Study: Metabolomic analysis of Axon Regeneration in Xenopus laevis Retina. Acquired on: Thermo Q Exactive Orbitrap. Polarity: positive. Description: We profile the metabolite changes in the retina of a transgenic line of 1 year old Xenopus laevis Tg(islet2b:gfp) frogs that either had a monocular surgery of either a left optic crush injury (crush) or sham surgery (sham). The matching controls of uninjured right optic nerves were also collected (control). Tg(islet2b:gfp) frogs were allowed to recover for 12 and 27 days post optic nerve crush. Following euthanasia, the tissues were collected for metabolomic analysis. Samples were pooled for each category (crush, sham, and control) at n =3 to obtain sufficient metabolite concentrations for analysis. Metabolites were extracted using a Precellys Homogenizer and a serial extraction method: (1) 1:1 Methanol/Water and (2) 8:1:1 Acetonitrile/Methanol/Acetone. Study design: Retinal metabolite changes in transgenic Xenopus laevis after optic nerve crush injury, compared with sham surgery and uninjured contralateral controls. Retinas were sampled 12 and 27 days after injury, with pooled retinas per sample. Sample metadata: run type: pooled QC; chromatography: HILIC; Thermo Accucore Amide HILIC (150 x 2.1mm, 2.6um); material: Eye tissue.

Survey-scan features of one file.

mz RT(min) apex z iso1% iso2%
74.097 6.62 3.5e5 1 4 -
79.990 6.62 1.2e5 - - -
86.097 6.62 9.0e4 1 5 -
113.107 6.62 9.0e4 - - -
102.128 6.62 4.2e4 1 4 9
102.091 6.65 4.2e4 1 13 -
79.990 6.65 3.0e4 - - -
105.042 6.79 3.2e5 - - -
232.115 6.79 4.3e4 - - -
113.107 6.79 4.3e4 - - -
86.097 6.79 3.7e4 - - -
83.061 6.79 3.7e4 - - -
102.091 6.88 6.3e4 1 7 1
113.107 6.89 6.7e4 - - -
83.061 6.89 5.8e4 1 6 -
86.097 6.89 4.2e4 1 7 -
74.097 6.93 9.3e4 - - -
284.330 6.95 3.6e5 1 20 2
232.115 6.95 8.8e4 - - -
273.166 6.95 4.1e4 1 13 -
217.104 6.95 3.8e4 1 7 -
256.299 6.95 3.4e4 1 18 -
102.091 6.96 5.7e4 - - -
79.990 6.96 5.3e4 - - -
105.110 6.96 4.6e4 - - -
86.097 6.96 3.5e4 - - -
105.042 6.97 3.6e5 1 6 -
74.097 6.97 1.5e5 - - -
74.097 7.02 1.1e5 - - -
79.990 7.02 3.4e4 - - -
79.990 7.06 6.3e4 - - -
102.091 7.09 1.1e5 - - -
83.061 7.09 7.3e4 1 5 -
102.128 7.09 3.6e4 1 6 7
105.042 7.12 4.2e5 1 8 -
74.097 7.12 1.8e5 1 7 -
232.115 7.17 8.2e4 1 9 -
79.990 7.21 9.5e4 - - -
83.061 7.21 7.3e4 - - -
86.097 7.21 5.8e4 - - -
102.128 7.21 2.9e4 - - -
232.115 7.23 6.2e4 1 11 -
104.107 7.30 4.0e4 1 9 5
79.990 7.31 1.2e5 1 3 9
106.046 7.31 4.2e4 - - -
284.330 7.35 2.5e5 1 20 2
113.107 7.35 1.0e5 1 8 -
273.166 7.35 4.6e4 1 15 -
232.115 7.35 4.4e4 - - -
83.061 7.36 1.0e5 1 4 -
86.097 7.36 8.8e4 1 5 -
102.128 7.36 4.4e4 1 7 6
284.330 7.47 2.6e5 1 20 -
113.107 7.47 6.7e4 - - -
232.115 7.47 6.2e4 1 9 -
273.166 7.47 4.7e4 - - -
217.104 7.47 3.3e4 - - -
255.156 7.47 3.2e4 - - -
105.110 7.53 7.7e4 - - -
284.330 7.54 2.3e5 1 21 3
102.091 7.54 1.5e5 1 5 -
83.061 7.54 1.1e5 - - -
113.107 7.54 1.0e5 1 7 -
79.990 7.54 1.0e5 - - -
106.046 7.54 4.5e4 - - -
102.128 7.54 4.3e4 - - -
273.166 7.54 3.7e4 1 15 -
217.104 7.54 3.1e4 - - -
232.115 7.62 5.0e4 - - -
255.156 7.62 3.9e4 - - -
102.091 7.66 1.1e5 1 5 -
79.990 7.66 8.2e4 1 3 12
83.061 7.66 8.2e4 - - -
86.097 7.66 5.0e4 - - -
106.046 7.66 3.6e4 - - -
102.128 7.66 3.2e4 - - -
284.330 7.70 3.9e5 1 21 2
104.107 7.70 1.7e5 - - -
113.107 7.70 9.5e4 1 7 -
273.166 7.70 7.0e4 1 14 -
217.104 7.70 5.4e4 1 10 -
255.156 7.70 4.2e4 1 13 -
313.197 7.70 3.8e4 1 16 -
304.299 7.70 3.5e4 1 22 -
256.299 7.70 3.4e4 1 21 -
261.130 7.70 3.2e4 - - -
113.107 7.74 4.3e4 - - -
104.107 7.75 1.6e5 - - -
74.097 7.78 2.0e5 - - -
113.107 7.79 6.2e4 - - -
79.990 7.80 5.9e4 - - -
83.061 7.80 5.0e4 - - -
105.042 7.83 2.2e5 - - -
255.156 7.84 3.3e4 1 15 -
74.097 7.85 2.6e5 1 4 -
102.091 7.85 1.0e5 1 6 1
83.061 7.87 7.3e4 - - -
79.990 7.87 7.1e4 1 2 -
86.097 7.87 5.3e4 1 6 -
102.128 7.87 3.1e4 1 10 -
74.097 7.88 2.8e5 1 4 -
74.097 7.91 2.5e5 - - -
232.115 7.93 4.2e4 - - -
284.330 8.05 2.6e5 1 23 2
273.166 8.05 5.5e4 1 14 -
255.156 8.05 3.5e4 - - -
232.115 8.05 3.4e4 1 11 -
313.197 8.05 3.0e4 1 23 -
113.107 8.06 1.2e5 1 7 -
79.990 8.06 9.2e4 - - -
86.097 8.06 6.4e4 - - -
102.128 8.06 5.0e4 1 6 -
106.046 8.06 3.7e4 - - -
284.330 8.13 2.2e5 1 19 -
113.107 8.13 7.9e4 1 7 -
273.166 8.13 4.3e4 - - -
255.156 8.13 3.5e4 - - -
102.091 8.20 1.6e5 - - -
83.061 8.20 7.5e4 - - -
79.990 8.20 7.2e4 - - -
86.097 8.20 5.5e4 - - -
105.110 8.20 4.8e4 - - -
111.092 8.20 3.7e4 - - -
79.990 8.24 5.4e4 - - -
284.330 8.27 2.5e5 1 22 -
113.107 8.27 1.4e5 1 7 -
232.115 8.27 4.6e4 1 9 -
255.156 8.27 4.2e4 1 15 -
313.197 8.27 3.4e4 1 18 -
215.125 8.27 3.0e4 - - -
273.166 8.28 6.3e4 1 15 -
217.104 8.28 4.8e4 1 9 -
102.091 8.36 1.5e5 - - -
113.107 8.36 1.2e5 - - -
83.061 8.36 9.1e4 1 3 -
79.990 8.36 8.1e4 - - -
105.110 8.36 5.6e4 - - -
86.097 8.36 5.3e4 - - -
102.128 8.36 3.6e4 - - -
111.092 8.36 3.0e4 1 8 -
106.046 8.36 2.9e4 - - -
104.107 8.40 2.2e5 - - -
284.330 8.40 1.9e5 1 20 2
273.166 8.40 5.7e4 1 13 -
217.104 8.40 4.2e4 - - -
255.156 8.40 3.8e4 - - -
313.197 8.40 3.6e4 1 17 -
232.115 8.40 3.0e4 - - -
79.990 8.49 6.0e4 - - -
83.061 8.49 5.8e4 - - -
86.097 8.49 3.8e4 - - -
105.110 8.49 3.7e4 - - -
284.330 8.51 2.1e5 1 20 -
104.107 8.51 1.1e5 - - -
273.166 8.51 5.2e4 - - -
255.156 8.51 4.2e4 1 14 -
217.104 8.51 3.4e4 - - -
225.071 8.51 3.3e4 - - -
313.197 8.51 3.3e4 - - -
144.982 8.51 2.9e4 - - -
165.050 8.51 2.9e4 - - -
105.042 8.53 4.7e4 - - -
102.091 8.55 4.0e4 - - -
113.107 8.58 1.4e5 - - -
232.115 8.58 4.7e4 1 7 -
215.125 8.58 3.2e4 - - -
79.990 8.65 5.4e4 - - -
86.097 8.67 4.7e4 - - -
102.128 8.67 3.0e4 - - -
113.107 8.68 1.3e5 1 9 -
83.061 8.68 8.5e4 - - -
79.990 8.68 6.7e4 - - -
284.330 8.69 2.1e5 1 20 2
273.166 8.69 6.5e4 1 13 -
217.104 8.69 4.3e4 - - -
255.156 8.69 4.1e4 1 13 -
313.197 8.69 4.0e4 1 16 -
111.092 8.69 3.7e4 - - -
227.033 8.69 2.9e4 - - -
113.107 8.71 1.6e5 1 7 -
232.115 8.73 3.4e4 - - -
83.061 8.76 1.2e5 - - -
106.046 8.76 2.9e4 - - -
215.125 8.78 3.0e4 - - -
144.982 8.78 2.9e4 1 4 41
79.990 8.80 7.1e4 1 3 -
241.049 8.83 3.4e4 - - -
74.097 8.86 2.6e5 - - -
86.097 8.89 5.8e4 - - -
102.128 8.89 4.4e4 - - -
113.107 8.96 7.1e4 1 17 -
284.330 8.98 1.9e5 1 20 -
104.107 8.98 1.5e5 1 8 -
273.166 8.98 6.2e4 1 15 -
241.049 8.98 5.3e4 1 7 -
217.104 8.98 4.4e4 1 7 -
208.039 8.98 4.3e4 1 10 -
227.033 8.98 4.3e4 1 6 -
313.197 8.98 3.7e4 1 16 -
222.054 8.98 3.4e4 - - -
